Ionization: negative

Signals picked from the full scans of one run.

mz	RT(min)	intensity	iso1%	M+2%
137.009	12.24	2.7e1	-	-
112.983	12.24	8.1e0	-	-
138.872	12.24	2.6e1	-	-
178.866	12.24	1.1e1	-	-
118.926	12.24	7.1e0	-	-
199.807	12.25	2.8e1	-	-
326.756	12.25	1.0e1	-	-
297.733	12.26	6.7e0	-	-
117.924	12.27	1.8e1	-	-
137.008	12.28	3.0e1	-	-
208.825	12.28	7.1e0	-	-
140.869	12.29	1.3e1	-	-
144.919	12.29	6.1e0	-	-
127.869	12.30	1.7e1	-	-
118.932	12.30	8.5e0	-	-
138.874	12.30	2.2e1	-	-
405.264	12.30	2.1e1	-	-
127.875	12.30	2.0e1	-	-
141.871	12.31	7.2e0	-	-
117.930	12.32	1.6e1	-	-
176.830	12.32	1.6e1	-	-
171.833	12.32	9.2e0	-	-
485.284	12.33	3.9e1	-	-
164.838	12.35	1.8e1	-	-
140.864	12.36	1.2e1	-	-
138.874	12.38	2.3e1	-	-
183.013	12.38	1.0e1	-	-
125.871	12.40	2.3e1	-	-
135.897	12.40	8.1e0	-	-
162.983	12.41	7.8e0	-	-
322.761	12.41	6.7e0	-	-
118.992	12.41	6.1e0	-	-
176.827	12.41	1.3e1	-	-
637.132	12.41	7.3e0	-	-
159.867	12.42	1.1e1	-	-
153.871	12.42	8.1e0	-	-
249.155	12.44	7.1e0	-	-
125.874	12.45	2.3e1	-	-
486.287	12.45	1.7e1	-	-
112.985	12.45	1.0e1	-	-
115.919	12.47	6.5e1	-	-
162.838	12.48	4.5e1	-	-
199.807	12.49	3.8e1	-	-
178.866	12.49	1.2e1	-	-
405.262	12.50	2.3e1	-	-
161.861	12.52	1.4e1	-	-
140.869	12.52	1.2e1	-	-
197.808	12.52	6.4e1	-	-
134.884	12.52	5.6e1	-	-
405.272	12.52	2.8e1	-	-
138.870	12.52	2.7e1	-	-
114.936	12.52	7.1e0	-	-
125.868	12.53	1.7e1	-	-
141.869	12.53	1.2e1	-	-
134.890	12.54	2.9e1	-	-
201.801	12.54	8.1e0	-	-
128.928	12.54	6.1e0	-	-
102.948	12.56	1.6e1	-	-
118.930	12.57	6.8e0	-	-
182.863	12.59	8.1e0	-	-
279.160	12.60	1.1e1	-	-
118.899	12.60	6.1e0	-	-
103.921	12.61	8.1e0	-	-
210.818	12.61	6.1e0	-	-
199.810	12.62	3.3e1	-	-
163.864	12.62	1.9e1	-	-
265.139	12.63	7.1e0	-	-
135.903	12.63	9.6e0	-	-
129.867	12.63	6.1e0	-	-
174.830	12.64	4.8e1	-	-
164.837	12.64	1.8e1	-	-
178.864	12.65	1.7e1	-	-
112.984	12.65	1.0e1	-	-
186.850	12.65	7.1e0	-	-
134.988	12.67	6.1e0	-	-
176.827	12.68	1.6e1	-	-
183.012	12.68	1.2e1	-	-
171.833	12.68	9.1e0	-	-
146.895	12.68	7.0e0	-	-
118.925	12.68	9.3e0	-	-
479.332	12.68	6.1e0	-	-
208.829	12.69	1.1e1	-	-
161.865	12.69	1.1e1	-	-
125.926	12.70	9.3e0	-	-
162.840	12.71	5.1e1	-	-
136.871	12.71	3.4e1	-	-
117.928	12.71	2.7e1	-	-
118.899	12.71	7.1e0	-	-
153.869	12.71	6.1e0	-	-
100.934	12.72	2.2e1	-	-
325.194	12.72	1.0e1	-	-
178.975	12.72	8.1e0	-	-
118.989	12.72	7.0e0	-	-
178.869	12.74	1.0e1	-	-
888.697	12.74	8.1e0	-	-
199.804	12.77	3.7e1	-	-
465.339	12.77	1.1e1	-	-
485.291	12.79	5.9e1	-	-
125.875	12.79	2.4e1	-	-
102.947	12.80	1.6e1	-	-
141.868	12.80	9.1e0	-	-
140.866	12.81	1.2e1	-	-
151.877	12.81	6.1e0	-	-
134.876	12.82	3.9e1	-	-
180.861	12.82	1.6e1	-	-
114.937	12.83	1.3e1	-	-
451.319	12.83	6.1e0	-	-
160.842	12.84	4.6e1	-	-
311.170	12.84	3.2e1	-	-
173.826	12.85	8.1e0	-	-
405.271	12.85	2.4e1	-	-
127.873	12.85	1.3e1	-	-
159.875	12.87	1.0e1	-	-
171.832	12.88	1.2e1	-	-
114.932	12.88	1.1e1	-	-
112.988	12.88	6.1e0	-	-
214.822	12.89	7.9e0	-	-
153.876	12.90	9.1e0	-	-
136.875	12.90	5.5e1	-	-
467.324	12.90	6.9e0	-	-
113.924	12.90	6.6e0	-	-
197.812	12.91	4.7e1	-	-
197.807	12.92	4.8e1	-	-
199.807	12.92	3.0e1	-	-
137.009	12.92	2.8e1	-	-
127.869	12.92	1.2e1	-	-
141.864	12.92	7.1e0	-	-
164.836	12.94	1.5e1	-	-
206.969	12.94	8.1e0	-	-
162.986	12.94	7.1e0	-	-
162.840	12.96	4.3e1	-	-
141.873	12.97	7.1e0	-	-
264.167	12.98	1.2e1	-	-
118.902	12.98	1.0e1	-	-
199.803	12.99	2.7e1	-	-
309.174	12.99	1.8e1	-	-
249.156	12.99	7.3e0	-	-
101.929	13.00	7.1e0	-	-
162.844	13.01	3.7e1	-	-
888.696	13.02	1.9e1	-	-
173.829	13.02	9.3e0	-	-
299.262	13.03	3.0e1	-	-
486.286	13.04	2.9e1	-	-
117.926	13.04	1.9e1	-	-
457.807	13.04	6.1e0	-	-
117.930	13.05	1.9e1	-	-
112.984	13.05	1.2e1	-	-
279.167	13.05	1.1e1	-	-
174.828	13.06	4.5e1	-	-
321.214	13.06	1.2e1	-	-
114.943	13.07	7.1e0	-	-
120.896	13.07	7.1e0	-	-
138.871	13.08	2.8e1	-	-
309.166	13.08	1.7e1	-	-
162.979	13.08	8.0e0	-	-
136.872	13.09	5.3e1	-	-
112.979	13.09	1.2e1	-	-
136.879	13.10	5.0e1	-	-
159.869	13.10	1.2e1	-	-
135.894	13.11	1.2e1	-	-
195.812	13.12	3.9e1	-	-
102.915	13.12	8.1e0	-	-
683.530	13.12	7.0e0	-	-
125.874	13.13	1.7e1	-	-
140.869	13.13	1.4e1	-	-
134.895	13.14	4.1e1	-	-
321.209	13.14	7.2e0	-	-
141.870	13.15	7.9e0	-	-
176.827	13.16	1.9e1	-	-
188.888	13.16	6.1e0	-	-
498.916	13.17	8.1e0	-	-
197.811	13.17	4.4e1	-	-
208.826	13.17	1.2e1	-	-
763.510	13.17	6.1e0	-	-
697.490	13.18	8.1e0	-	-
138.868	13.19	2.7e1	-	-
486.280	13.20	2.7e1	-	-
887.693	13.20	2.2e1	-	-
163.869	13.20	7.1e0	-	-
128.929	13.21	6.8e0	-	-
101.931	13.21	6.7e0	-	-
264.163	13.22	2.3e1	-	-
406.265	13.22	1.4e1	-	-
161.863	13.22	1.4e1	-	-
140.873	13.22	1.0e1	-	-
137.896	13.22	6.1e0	-	-
180.860	13.23	1.8e1	-	-
153.871	13.24	7.1e0	-	-
178.864	13.25	1.5e1	-	-
182.861	13.25	1.4e1	-	-
162.979	13.25	9.1e0	-	-
174.829	13.27	5.1e1	-	-
164.833	13.27	1.6e1	-	-
118.928	13.27	1.3e1	-	-
180.863	13.28	2.1e1	-	-
405.264	13.28	3.0e1	-	-
137.009	13.28	2.3e1	-	-
117.928	13.31	2.5e1	-	-
184.856	13.31	8.4e0	-	-
314.740	13.33	1.1e1	-	-
